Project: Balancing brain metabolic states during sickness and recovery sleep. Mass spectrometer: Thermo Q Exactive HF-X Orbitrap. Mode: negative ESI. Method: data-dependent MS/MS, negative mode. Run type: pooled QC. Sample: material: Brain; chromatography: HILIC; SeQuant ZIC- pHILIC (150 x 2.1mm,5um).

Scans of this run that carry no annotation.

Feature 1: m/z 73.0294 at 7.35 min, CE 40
73.0294  1000
71.0135  8

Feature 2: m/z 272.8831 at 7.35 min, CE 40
272.8829  270
116.9284  1000
99.9256  34
61.9882  56

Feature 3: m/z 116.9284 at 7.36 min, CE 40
100.9258  1000

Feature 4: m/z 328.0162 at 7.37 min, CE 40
116.9284  1000
99.9256  56

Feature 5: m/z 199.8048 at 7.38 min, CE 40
158.8154  241
99.9257  1000
84.0088  373

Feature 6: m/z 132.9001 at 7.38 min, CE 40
132.9000  1000
115.9205  315
115.0030  52
100.9333  81
73.0293  126

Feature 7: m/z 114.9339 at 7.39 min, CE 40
114.9340  1000
97.9311  219
71.0502  68

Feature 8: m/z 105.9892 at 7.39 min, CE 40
105.9893  120
78.9589  621
59.9963  1000

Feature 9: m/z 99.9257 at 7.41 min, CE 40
99.9257  1000
58.0295  61
56.1763  17
53.5961  16

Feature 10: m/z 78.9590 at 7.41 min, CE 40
78.9589  1000
72.0716  6

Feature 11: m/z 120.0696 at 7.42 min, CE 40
120.0697  1000
93.0344  53
90.0320  13
71.0453  20
60.9648  7

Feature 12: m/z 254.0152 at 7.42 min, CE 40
61.9882  1000
